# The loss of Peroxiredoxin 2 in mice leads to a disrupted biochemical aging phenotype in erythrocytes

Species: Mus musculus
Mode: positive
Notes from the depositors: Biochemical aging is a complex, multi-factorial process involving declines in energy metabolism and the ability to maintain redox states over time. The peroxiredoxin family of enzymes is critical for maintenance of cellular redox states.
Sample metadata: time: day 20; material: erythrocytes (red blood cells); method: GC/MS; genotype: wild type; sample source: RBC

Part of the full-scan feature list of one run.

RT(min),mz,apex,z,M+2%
6.19,239.0,1.1e5,-,-
6.19,164.2,1.1e5,-,-
6.19,288.1,1.0e5,-,-
6.19,201.3,9.6e4,-,-
6.19,83.1,9.1e4,-,-
6.19,99.2,8.5e4,-,-
6.19,86.2,8.4e4,-,-
6.19,187.1,8.1e4,-,-
6.19,64.2,7.7e4,-,-
6.19,237.1,7.5e4,-,-
6.19,305.7,6.5e4,-,-
6.19,52.1,6.0e4,-,-
6.19,188.4,2.8e5,-,-
6.19,203.0,2.5e5,-,-
6.19,161.3,2.3e5,-,-
6.19,89.9,2.2e5,-,-
6.19,150.1,2.2e5,-,-
6.19,129.8,2.1e5,-,-
6.19,69.1,2.0e5,-,-
6.19,113.0,1.5e5,-,-
6.19,101.1,1.5e5,-,-
6.19,252.4,1.5e5,-,-
6.19,201.8,1.3e5,-,-
6.19,144.1,1.1e5,-,-
6.19,51.1,1.0e5,-,-
6.19,63.1,1.0e5,-,-
6.19,96.1,1.0e5,-,-
6.19,278.1,9.4e4,-,-
6.19,279.1,9.2e4,-,-
6.19,54.2,8.6e4,-,-
6.19,257.1,7.1e4,-,-
6.19,126.3,6.7e4,-,-
6.20,68.4,8.1e4,-,-
6.20,50.4,6.1e4,-,-
6.20,158.1,1.0e5,-,-
6.20,171.1,9.0e4,-,-
6.20,218.2,8.8e4,-,-
6.22,144.2,1.6e5,-,-
6.22,206.4,1.5e5,-,-
6.22,141.2,9.3e4,-,-
